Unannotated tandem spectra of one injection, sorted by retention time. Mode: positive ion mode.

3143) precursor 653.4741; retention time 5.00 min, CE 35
88.027/818
89.060/2551
129.161/734
133.086/1388
138.036/705
140.952/687
229.767/753
259.170/1266
293.134/726
295.782/778
317.209/2156
381.912/688
547.664/761
590.486/1132
653.477/10000

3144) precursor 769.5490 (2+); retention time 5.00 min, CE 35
131.070/652
133.086/10000
161.117/584
173.456/4043
173.466/2087
177.112/3467
199.126/845
221.139/2208
229.652/871
265.164/582
283.176/1126
341.342/1523
342.346/898
353.218/978
385.369/1031
635.395/623
761.036/1044
761.537/1372
769.553/2632
791.397/551
1004.624/729
1005.632/580
1048.651/753
1092.672/688
1124.818/842
1180.728/1004
1212.879/671
1301.921/886

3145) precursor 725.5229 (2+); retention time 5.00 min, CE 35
131.071/827
133.086/10000
134.089/1506
147.353/1350
147.363/906
155.099/687
161.118/918
173.461/3167
175.097/742
177.113/4480
178.116/848
199.126/683
199.627/740
207.639/689
221.139/2017
283.176/771
341.342/952
342.346/727
385.369/1268
386.372/815
717.510/1346
917.573/1144
1005.623/1130
1081.799/825
1125.835/743
1213.883/800
1257.910/828
1258.914/887

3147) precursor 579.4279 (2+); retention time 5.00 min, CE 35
112.639/351
117.091/720
117.394/363
120.527/346
123.083/381
131.070/494
133.086/6304
133.623/414
170.396/453
173.461/10000
177.113/3171
199.126/878
221.139/1770
236.135/557
239.149/795
310.538/573
385.126/589
430.595/580
444.392/540
599.155/621
621.937/622
624.818/667
625.645/699
636.854/531
679.414/820
723.437/620
756.463/667
788.610/713

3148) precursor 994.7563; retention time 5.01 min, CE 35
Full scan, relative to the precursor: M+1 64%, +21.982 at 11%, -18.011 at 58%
105.070/5176
107.086/4126
109.101/5278
111.080/2468
119.086/3640
121.101/3506
123.117/3123
131.086/3035
133.086/3564
134.090/2964
135.117/3284
145.102/5171
146.924/2842
147.116/3936
185.133/3538
291.196/4243
293.213/4719
300.772/3743
363.179/4158
557.328/3655
597.708/3682
647.486/3542
850.925/3320
943.492/4072
994.748/10000

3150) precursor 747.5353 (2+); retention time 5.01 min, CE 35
131.070/992
133.086/10000
134.089/2251
147.328/870
147.338/989
147.349/1019
147.357/3069
147.368/1283
173.462/5127
177.112/3130
178.117/1243
221.139/2717
230.154/934
265.165/858
368.100/846
542.468/948
594.808/895
599.186/897
688.489/929
740.027/1066
749.041/1682
749.536/1561
829.522/1072
1057.956/881
1123.210/848
1126.832/923
1258.924/1060
1325.697/1027

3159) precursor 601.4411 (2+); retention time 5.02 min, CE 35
113.998/555
120.158/490
132.839/584
133.086/2859
134.835/682
164.561/938
173.462/10000
177.113/1338
177.330/627
203.136/762
225.345/742
289.097/745
301.288/754
561.220/925
706.012/825
738.512/824
1131.686/905

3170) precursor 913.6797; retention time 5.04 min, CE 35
95.905/4763
107.974/5405
145.046/7129
148.982/7446
154.074/8750
176.142/7617
176.151/7715
195.233/8789
201.822/8984
226.758/8623
246.808/9775
252.231/8203
252.857/10000
486.578/9946
527.451/9048
534.768/9907
600.415/9980
650.522/9604

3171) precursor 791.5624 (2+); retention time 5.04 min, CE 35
133.086/10000
134.089/956
161.118/782
173.456/4041
173.465/2405
175.097/956
177.112/4514
199.126/1084
221.139/2539
229.652/592
243.152/803
265.165/823
283.175/767
341.343/1597
353.218/835
385.370/762
397.245/995
587.466/655
774.570/1348
783.046/594
783.548/1202
1004.609/706
1048.651/786
1081.797/938
1256.903/1133
1257.918/861
1301.931/901
1345.970/865

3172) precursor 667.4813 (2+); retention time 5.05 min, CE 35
124.081/802
131.071/684
133.086/10000
173.461/5981
177.112/5981
199.126/1606
221.139/2627
229.652/1025
243.152/1024
265.165/1089
309.191/1019
313.311/1343
327.202/798
353.218/912
357.338/1066
632.499/786
658.969/1195
740.469/696
784.492/978
828.516/1171
872.544/847
920.681/704
960.596/1080
1008.734/1096
1052.770/836
1096.792/828
1141.835/698
1184.853/701

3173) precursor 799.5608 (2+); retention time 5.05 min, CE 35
133.086/5620
134.089/446
147.747/367
162.080/401
173.454/1931
173.463/4685
175.096/469
177.112/1888
178.779/403
184.074/1504
221.139/847
283.175/594
313.310/811
314.277/506
337.044/419
341.779/624
357.338/657
359.980/536
503.144/514
587.471/506
601.309/430
622.485/490
705.431/476
711.480/987
739.135/528
781.560/993
791.548/836
799.571/10000

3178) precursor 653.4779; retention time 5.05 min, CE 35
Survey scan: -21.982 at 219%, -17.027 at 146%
89.060/1065
122.139/336
133.086/360
140.141/311
140.910/284
259.170/635
274.240/368
317.209/1066
374.063/356
378.213/331
461.788/350
590.489/397
653.477/10000

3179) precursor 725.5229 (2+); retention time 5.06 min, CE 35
133.086/10000
173.461/8335
175.096/839
177.112/6509
207.639/823
221.139/2357
251.665/673
265.165/1048
309.192/656
341.342/1372
385.369/975
397.245/883
717.011/1852
717.512/886
725.521/1649
764.126/690
784.493/919
916.565/790
1005.640/753
1108.068/668
1135.510/717
1168.847/709
1169.855/910
1212.879/1315
1213.879/952
1247.290/718
1257.906/872
1301.935/757

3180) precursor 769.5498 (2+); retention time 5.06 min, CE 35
133.086/10000
147.351/1302
147.361/2097
147.371/1019
147.381/795
155.099/721
163.590/659
173.461/5308
175.097/978
177.112/3633
187.028/719
199.126/1230
221.139/2086
229.495/707
309.964/685
326.989/693
341.343/1693
353.219/898
419.067/817
455.340/1049
546.085/710
552.802/831
769.554/3953
847.407/820
872.551/952
1065.083/905
1212.874/812
1300.942/1224

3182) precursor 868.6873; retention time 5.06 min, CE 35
95.086/7769
96.990/3723
97.125/3875
109.101/5210
121.101/6758
135.117/7988
161.810/7925
273.173/7319
402.260/8369
666.276/10000
864.707/9746

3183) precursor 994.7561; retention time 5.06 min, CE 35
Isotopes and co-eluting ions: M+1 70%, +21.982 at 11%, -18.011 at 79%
105.070/3643
107.085/2761
109.101/8218
119.086/5068
121.102/3882
133.086/3809
133.988/2556
158.952/2668
159.804/2754
259.207/3669
277.217/4080
293.212/6831
363.289/3616
491.377/3848
493.392/3650
554.155/3245
676.016/3652
994.750/10000

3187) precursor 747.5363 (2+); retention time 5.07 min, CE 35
131.070/704
133.086/10000
161.117/569
173.461/5122
175.097/829
177.112/5239
199.126/1016
221.139/2454
243.151/635
283.175/958
297.316/517
309.191/632
341.343/1282
353.220/569
385.368/1049
730.539/1461
739.023/545
943.574/669
960.592/824
1004.621/549
1048.648/519
1124.829/1008
1125.824/523
1137.708/519
1213.883/1050
1256.897/768
1257.905/799
1448.998/532

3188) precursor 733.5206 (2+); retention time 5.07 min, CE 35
131.070/1010
133.086/10000
134.090/973
173.462/7715
177.113/5713
199.125/1192
221.139/2335
265.164/703
283.176/1104
310.308/654
313.311/1434
346.209/691
350.445/613
353.218/801
357.339/901
495.462/634
725.508/1213
726.016/1089
860.359/709
873.543/767
900.547/769
917.575/688
961.604/861
1053.775/781
1093.674/688
1141.823/771
1229.874/1080
1273.896/894

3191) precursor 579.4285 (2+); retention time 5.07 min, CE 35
117.091/1482
133.086/10000
134.090/1766
147.350/1467
147.359/2212
173.457/3979
173.466/1429
177.113/4148
177.614/1021
199.126/1041
199.627/1128
221.139/3818
221.641/995
239.150/1072
255.263/807
283.176/1334
313.311/1654
314.314/1393
357.336/917
571.418/1141
680.416/1169
695.451/798
696.442/819
697.444/912
723.435/1115
769.466/945
921.693/783
965.717/904

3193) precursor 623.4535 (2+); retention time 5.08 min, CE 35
117.091/1102
133.086/8281
134.089/1587
173.461/10000
177.112/4102
178.116/977
199.126/825
199.627/1044
221.139/2695
283.176/909
311.257/1469
313.274/923
313.310/2120
339.290/804
351.218/1384
353.271/951
397.247/848
494.804/1582
522.487/910
564.727/866
569.387/939
589.483/4932
713.832/853
741.465/1219
767.471/933
850.383/1005
888.661/846
904.741/960

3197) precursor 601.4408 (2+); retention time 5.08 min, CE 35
133.086/7896
142.815/1281
147.336/1321
147.344/1926
147.354/4241
147.364/2744
147.375/2117
158.987/1221
173.461/10000
177.113/3386
193.378/1333
196.038/1417
197.537/1273
206.717/1235
211.619/1316
221.139/1951
235.260/1543
245.891/1223
245.905/1261
269.584/1483
336.436/1426
646.275/1488
657.526/1707
745.361/1536
759.102/1605
884.549/1615
1075.002/1549
1123.232/1810

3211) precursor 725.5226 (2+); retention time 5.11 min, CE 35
124.081/818
131.071/1085
133.086/10000
173.454/2439
173.463/7075
175.096/867
177.113/4966
202.476/776
221.139/2617
244.402/714
245.501/705
265.165/936
303.325/774
309.191/1395
341.342/2140
353.217/941
385.370/1599
545.390/840
725.524/1790
828.524/955
872.543/1105
911.343/859
916.571/1196
943.414/889
1017.651/906
1048.661/1020
1080.797/1240
1212.887/1063

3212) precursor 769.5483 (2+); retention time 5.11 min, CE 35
133.086/10000
141.158/1171
162.035/1139
173.454/5220
173.464/7793
177.113/5508
185.138/1212
192.835/1143
198.709/1263
199.126/3220
221.139/3853
327.826/1385
432.158/1401
432.193/1470
479.300/1984
498.345/1993
580.456/1500
608.762/1764
715.350/1593
769.549/4648

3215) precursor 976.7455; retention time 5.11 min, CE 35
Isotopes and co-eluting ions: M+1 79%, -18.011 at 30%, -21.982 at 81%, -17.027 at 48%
107.086/4791
115.922/2706
117.017/2522
119.086/3821
119.121/2810
121.101/2955
135.117/3638
147.117/3305
196.038/3100
197.876/3114
211.839/3401
277.217/10000
289.182/3853
293.212/9206
351.253/3833
434.458/4293
460.248/4452
543.097/3552
572.323/4053
599.501/4380
613.487/5707
627.466/4247
629.477/7520
631.499/5238
939.457/4114

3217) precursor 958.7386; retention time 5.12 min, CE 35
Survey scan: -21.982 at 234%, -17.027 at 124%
109.101/4675
120.979/3201
121.102/3760
133.102/3932
135.116/3894
158.873/3929
231.015/5232
250.266/5093
277.217/5971
293.212/7381
350.084/6368
567.429/5176
579.152/5943
629.482/5988
645.476/10000
756.148/6140
870.612/7194
923.715/6710

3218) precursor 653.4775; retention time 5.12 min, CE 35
81.070/336
89.060/669
93.051/328
133.086/497
190.988/311
199.920/367
221.139/364
259.171/379
266.237/314
311.260/486
317.210/359
364.714/351
400.485/323
525.258/341
575.911/340
590.487/1200
600.502/372
639.312/377
653.477/10000

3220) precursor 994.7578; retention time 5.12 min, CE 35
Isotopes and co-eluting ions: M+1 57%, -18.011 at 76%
105.070/3582
109.101/9238
119.086/6382
121.101/5103
125.096/4043
131.086/5923
135.117/5015
139.112/5137
149.132/3975
181.995/4072
199.114/5332
275.199/6040
277.217/9541
293.213/9346
484.807/5347
533.425/5508
589.479/5786
643.460/6665
899.466/5508
911.432/6050
994.752/10000

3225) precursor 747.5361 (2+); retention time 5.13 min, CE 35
131.071/1014
133.086/10000
161.118/775
173.454/836
173.463/4153
175.097/921
177.112/4685
199.126/1137
221.139/3113
229.652/828
243.152/919
265.165/1143
309.191/1069
327.203/728
341.343/1895
353.219/1260
385.369/1063
730.542/859
828.519/817
916.573/1073
960.592/894
1004.622/1112
1080.796/988
1124.821/805
1212.873/861
1213.887/671
1256.895/767
1300.937/698

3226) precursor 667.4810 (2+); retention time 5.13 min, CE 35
131.070/671
133.086/10000
173.457/3567
173.466/942
175.097/620
177.113/5200
199.126/1621
221.139/2610
229.653/602
243.151/767
265.165/1129
283.175/656
309.192/689
313.310/1718
327.203/729
353.220/635
357.337/1204
358.342/744
386.296/603
658.969/964
659.465/682
767.466/651
872.543/1015
960.600/613
964.715/650
1004.624/731
1008.742/760
1052.757/659

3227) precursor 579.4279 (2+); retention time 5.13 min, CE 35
117.091/1376
121.228/508
133.086/10000
158.845/563
173.460/8911
175.097/538
177.112/6230
187.079/582
199.126/1289
221.139/2571
239.150/624
267.135/510
276.351/593
313.310/1063
353.218/724
375.202/649
380.457/627
390.288/737
395.670/729
445.097/678
450.280/953
450.779/816
474.300/659
549.202/701
571.417/837
696.437/972
767.465/973
964.718/1141

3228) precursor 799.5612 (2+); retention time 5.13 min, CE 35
133.086/4143
147.351/579
147.362/837
147.372/510
173.461/1923
177.112/2029
184.074/811
199.125/606
221.139/717
283.176/482
313.311/686
333.205/445
353.215/436
357.337/547
468.377/402
543.330/406
627.460/536
711.481/2566
712.483/450
781.559/403
791.549/611
799.570/10000
1228.866/542
1229.872/397
1273.902/392
1316.923/419
1360.960/404
1404.962/430

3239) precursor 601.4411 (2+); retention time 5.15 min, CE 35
111.117/1049
117.091/1304
131.071/916
133.086/10000
134.090/1798
173.460/8145
177.113/4790
178.116/890
199.126/844
221.139/2001
221.642/682
265.166/679
283.175/1292
309.192/765
313.311/1379
327.202/775
357.336/826
417.262/1175
549.481/621
593.430/1014
635.386/714
697.438/659
740.471/966
768.475/673
921.696/795
965.716/870
1009.736/1135
1053.776/795

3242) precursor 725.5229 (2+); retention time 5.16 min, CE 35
133.086/10000
173.461/7383
177.113/5796
199.126/1681
207.639/809
221.139/3311
283.175/785
341.343/1741
385.370/1472
397.245/732
468.382/739
717.010/1188
717.509/1411
725.524/2297
740.467/792
811.499/847
828.524/1107
872.545/1155
916.575/873
1005.625/874
1080.804/1191
1081.811/881
1132.010/743
1212.883/904
1257.901/1148
1270.519/898
1404.971/816
1427.424/743

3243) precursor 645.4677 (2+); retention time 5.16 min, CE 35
117.091/1685
131.070/563
133.086/10000
134.089/1138
173.454/1342
173.464/3525
175.097/592
177.112/3796
199.125/559
199.627/782
221.139/2588
221.640/920
243.152/795
283.175/1320
313.311/1322
343.995/507
357.337/753
358.342/756
390.190/527
452.175/650
464.249/528
637.455/707
768.476/560
784.503/532
917.578/629
965.717/980
1053.769/598
1097.806/801

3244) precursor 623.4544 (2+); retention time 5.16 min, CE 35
117.091/1315
131.070/591
133.086/7300
134.090/603
173.459/10000
177.112/4497
199.126/1154
207.205/674
221.139/1506
265.166/599
279.233/708
311.258/924
327.204/859
339.290/850
351.218/1643
353.218/917
405.003/636
454.424/620
540.796/616
589.484/7354
615.436/958
650.181/646
677.347/627
873.553/609
1009.740/696
1054.770/721
1096.060/810
1210.273/665

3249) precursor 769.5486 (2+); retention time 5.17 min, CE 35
133.086/6094
150.328/581
162.888/618
168.414/684
173.462/10000
177.113/3604
178.500/779
193.791/616
196.503/649
199.126/1031
200.466/642
213.454/685
221.139/1674
221.641/651
225.929/638
226.267/771
251.665/964
256.307/717
341.341/1476
405.542/856
769.549/3875
829.327/1047
960.584/793
977.429/853
1240.301/976

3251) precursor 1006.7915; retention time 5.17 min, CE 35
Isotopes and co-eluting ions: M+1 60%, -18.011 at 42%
108.980/2163
128.076/2115
133.880/2205
224.767/2901
229.142/2763
243.179/2653
259.190/2952
277.217/5791
293.212/10000
395.278/2696
404.218/3291
521.348/3681
561.381/3355
562.986/3020
613.480/3388
615.497/4921
631.496/8740

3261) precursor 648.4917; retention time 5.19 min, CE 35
95.132/1946
107.994/1578
164.212/2009
233.939/1628
277.217/3086
316.370/1846
352.806/1652
578.984/1978
586.899/1997
613.483/4851
630.477/2832
645.116/2002
648.489/10000

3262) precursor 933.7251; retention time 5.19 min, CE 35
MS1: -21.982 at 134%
101.135/4776
102.903/4514
105.037/5034
111.881/4831
113.139/4786
198.168/6203
210.254/9056
354.744/10000
451.382/9187
495.097/9304
590.193/8470
709.349/9097
793.687/8918
811.312/8766
915.726/9111

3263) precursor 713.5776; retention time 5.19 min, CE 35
89.060/7075
133.087/2856
182.218/1956
247.146/1589
339.029/1495
383.336/10000

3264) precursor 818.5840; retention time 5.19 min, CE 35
89.060/8439
93.070/2792
95.086/4166
100.992/2659
103.039/3176
116.030/3964
121.101/4240
133.086/7042
160.901/4465
184.073/5834
195.880/5171
219.135/5072
340.700/5266
507.367/10000
521.349/7129
589.480/6187
615.054/6085
746.111/6279
800.573/7508

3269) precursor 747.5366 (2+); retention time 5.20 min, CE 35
131.070/925
133.086/10000
134.089/731
134.883/630
161.117/958
162.568/628
173.453/1160
173.463/7476
175.097/866
177.113/5264
182.064/562
199.125/1536
219.123/743
221.139/2773
265.165/737
269.483/691
270.945/712
309.192/1095
341.274/765
341.342/1516
343.066/707
353.219/808
385.370/1218
397.245/838
730.540/1030
739.023/1219
739.527/1031
1125.836/861

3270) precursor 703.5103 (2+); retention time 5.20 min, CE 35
131.071/987
133.086/10000
173.459/6123
175.097/739
177.113/4387
199.126/1434
221.139/2258
265.165/562
309.192/693
333.513/569
341.343/1505
353.218/576
385.369/1134
503.308/648
568.856/623
628.197/553
686.515/1307
694.995/975
695.500/599
828.534/587
855.514/667
872.543/1027
916.569/788
960.597/653
1004.619/829
1080.796/836
1256.895/651
1257.908/693

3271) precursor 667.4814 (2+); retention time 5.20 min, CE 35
133.086/10000
147.329/850
147.348/1063
147.360/1926
147.368/1237
147.377/784
173.461/5405
175.097/999
177.113/5581
190.193/822
221.139/2120
239.149/824
267.180/836
313.312/1326
335.039/748
357.342/803
397.246/881
534.661/777
538.325/773
549.250/746
585.760/776
658.969/1205
700.428/793
740.462/1224
872.545/959
916.570/1119
942.627/876
1008.736/784

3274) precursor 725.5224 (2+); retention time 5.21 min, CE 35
131.071/735
133.086/10000
151.680/709
152.936/637
154.400/772
160.817/719
173.455/4480
173.464/6216
177.113/3350
183.527/877
204.559/797
221.138/2456
243.153/1318
245.586/798
260.626/881
341.343/1638
385.370/1160
481.503/1057
554.630/922
725.519/1509
828.522/1029
872.542/1427
916.565/1292
969.437/899
975.132/907
1248.114/966
1306.592/1028

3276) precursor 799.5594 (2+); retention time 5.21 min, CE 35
133.086/3496
133.333/321
134.090/393
173.456/2852
173.465/1974
177.103/365
177.113/1743
183.387/400
184.073/812
184.633/433
221.140/602
223.213/472
229.194/457
231.512/419
233.775/411
269.937/425
313.310/622
378.198/441
508.373/680
530.273/496
547.333/540
702.173/531
711.481/2300
781.565/671
799.571/10000
1301.916/516

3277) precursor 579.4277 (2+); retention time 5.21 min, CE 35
117.091/1322
131.173/933
133.086/10000
140.403/1061
147.334/1164
147.344/1368
147.355/2374
147.364/1915
147.374/1466
147.384/1044
147.392/1293
173.463/6333
173.973/947
177.113/5894
179.128/1065
203.769/1016
221.139/2729
243.152/1388
252.073/1041
257.386/1058
270.483/982
277.091/1190
353.220/1272
390.537/1072
481.020/1054
484.366/1144
554.372/1167
1044.073/1117

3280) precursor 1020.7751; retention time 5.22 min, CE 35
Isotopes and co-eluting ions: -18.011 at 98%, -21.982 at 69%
121.102/1257
133.086/1083
158.931/1422
250.809/1570
277.841/1560
325.295/1547
461.550/1722
492.825/1603
587.683/1632
772.871/1677
914.511/1730
938.779/1877
1020.778/10000

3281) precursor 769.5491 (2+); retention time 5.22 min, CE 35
133.086/8145
135.821/444
146.095/463
146.534/445
173.460/10000
175.097/591
177.113/3362
199.125/719
204.565/458
206.264/513
211.057/524
221.139/1840
331.798/587
341.342/1183
353.219/724
385.369/735
397.247/563
439.752/573
479.094/558
485.295/532
511.861/703
761.539/736
769.554/1379
1048.646/586
1124.821/656
1142.418/638
1168.854/655
1300.941/1037

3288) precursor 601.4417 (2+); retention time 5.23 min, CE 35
117.091/1096
133.086/10000
134.090/1293
173.459/7358
177.112/4912
177.614/645
199.126/626
221.139/2725
309.190/610
313.311/951
353.218/823
357.337/707
416.255/668
417.263/645
465.361/1279
472.791/876
593.431/886
697.445/827
724.444/812
741.472/707
770.690/625
812.491/634
828.511/715
877.660/763
921.697/665
965.718/1564
1053.775/920
1086.805/653

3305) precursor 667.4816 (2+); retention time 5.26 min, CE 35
131.071/1116
133.086/10000
173.462/9194
175.097/851
177.112/4487
178.116/726
199.125/1381
221.139/2920
228.385/757
239.149/806
304.493/841
313.311/1565
341.777/1108
353.219/1178
357.337/975
357.790/894
395.689/815
471.565/767
659.469/1028
667.483/1010
733.440/896
784.489/961
855.526/800
873.545/1121
1008.745/1006
1009.755/878
1052.766/1460
1141.822/1318

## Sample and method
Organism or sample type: Homo sapiens
Instrument: Obitrap ID-X Tribrid
Study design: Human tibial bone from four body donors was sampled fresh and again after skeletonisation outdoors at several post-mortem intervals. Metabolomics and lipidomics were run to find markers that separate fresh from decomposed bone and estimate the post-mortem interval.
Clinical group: deceased body donor
Material: tibial bone
Time: 2-10 days (fresh, pre-placement)
Method: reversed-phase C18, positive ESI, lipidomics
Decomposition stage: Fresh
Study: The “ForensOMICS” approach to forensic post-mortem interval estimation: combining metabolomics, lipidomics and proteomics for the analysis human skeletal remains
